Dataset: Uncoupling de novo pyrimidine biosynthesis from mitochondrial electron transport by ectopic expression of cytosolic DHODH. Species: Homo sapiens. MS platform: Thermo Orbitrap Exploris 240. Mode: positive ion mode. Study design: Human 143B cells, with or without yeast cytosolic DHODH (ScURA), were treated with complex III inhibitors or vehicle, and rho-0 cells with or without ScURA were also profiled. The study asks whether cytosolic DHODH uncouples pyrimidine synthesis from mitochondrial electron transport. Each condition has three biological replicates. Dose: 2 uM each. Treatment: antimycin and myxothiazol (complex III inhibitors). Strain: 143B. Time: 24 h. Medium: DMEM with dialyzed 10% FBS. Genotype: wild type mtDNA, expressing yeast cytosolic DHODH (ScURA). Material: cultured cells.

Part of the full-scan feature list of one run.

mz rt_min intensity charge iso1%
171.149 0.36 6.5e5 - -
101.079 0.36 3.0e5 - -
199.169 0.36 1.8e5 - -
241.216 0.36 1.2e5 - -
128.954 0.55 4.7e5 - -
239.149 0.64 3.7e5 - -
194.085 0.75 5.7e5 - -
354.036 0.80 6.5e4 - -
178.107 0.88 7.5e4 - -
239.149 0.90 3.7e5 - -
445.165 0.94 6.1e4 - -
194.085 1.05 9.6e5 - -
413.266 1.07 8.5e5 - -
590.361 1.07 1.9e5 - -
429.240 1.07 1.8e5 - -
884.544 1.07 1.2e5 - -
507.234 1.08 5.8e5 1 42
475.297 1.08 4.6e5 - -
563.296 1.08 4.4e5 1 34
550.447 1.08 3.5e5 - -
61.031 1.08 3.2e5 - -
568.457 1.08 3.1e5 1 46
838.560 1.08 2.2e5 1 61
551.450 1.08 2.1e5 - -
885.548 1.08 1.7e5 - -
463.131 1.08 1.6e5 - -
179.091 1.08 1.4e5 - -
781.558 1.10 9.8e5 - -
690.458 1.10 8.9e5 1 33
706.453 1.10 5.5e5 1 41
494.347 1.10 5.2e5 1 33
371.101 1.10 4.8e5 1 36
510.186 1.10 4.8e5 1 37
830.569 1.10 4.6e5 1 56
226.926 1.10 4.6e5 - -
237.087 1.10 4.1e5 - -
71.086 1.10 3.8e5 - -
746.484 1.10 3.5e5 1 54
487.298 1.10 3.2e5 - -
480.158 1.10 3.2e5 - -
798.565 1.10 3.1e5 - -
554.177 1.10 3.1e5 1 42
776.580 1.10 2.9e5 - -
297.083 1.10 2.7e5 - -
752.521 1.10 2.7e5 - -
664.458 1.10 2.7e5 - -
165.055 1.10 2.4e5 - -
688.442 1.10 1.8e5 - -
297.108 1.10 1.8e5 - -
628.196 1.10 1.8e5 - -
385.274 1.10 1.8e5 - -
81.171 1.10 1.7e5 - -
114.044 1.10 1.4e5 - -
642.495 1.10 1.4e5 - -
736.513 1.10 1.3e5 - -
264.159 1.10 1.2e5 - -
486.188 1.11 1.1e6 - -
678.507 1.11 1.1e6 1 39
804.554 1.11 8.3e5 1 42
359.125 1.11 8.1e5 - -
492.195 1.11 7.5e5 1 24
746.570 1.11 6.8e5 1 41
650.440 1.11 6.3e5 1 41
718.539 1.11 6.2e5 1 51
744.554 1.11 5.8e5 1 60
778.538 1.11 5.5e5 1 33
675.544 1.11 5.1e5 1 49
626.216 1.11 4.6e5 1 48
728.523 1.11 4.4e5 1 51
755.541 1.11 4.3e5 - -
681.484 1.11 4.3e5 - -
81.395 1.11 4.2e5 - -
452.337 1.11 4.0e5 - -
768.590 1.11 3.7e5 1 59
122.302 1.11 3.4e5 - -
612.164 1.11 3.1e5 1 33
798.588 1.11 3.1e5 - -
678.471 1.11 2.9e5 - -
113.132 1.11 2.6e5 - -
261.149 1.11 2.5e5 - -
389.112 1.11 2.5e5 - -
472.172 1.11 2.4e5 - -
788.540 1.11 2.3e5 - -
454.162 1.11 2.3e5 - -
810.550 1.11 2.2e5 - -
167.034 1.11 2.1e5 - -
716.560 1.11 2.0e5 - -
676.491 1.11 2.0e5 - -
476.184 1.11 2.0e5 - -
802.554 1.11 1.9e5 - -
768.553 1.11 1.8e5 - -
637.494 1.11 1.6e5 - -
355.070 1.11 1.5e5 - -
273.149 1.11 1.3e5 - -
97.821 1.11 1.2e5 - -
701.559 1.13 9.6e5 1 46
703.576 1.13 9.0e5 1 42
707.542 1.13 8.8e5 1 26
505.203 1.13 5.6e5 - -
772.586 1.13 4.4e5 - -
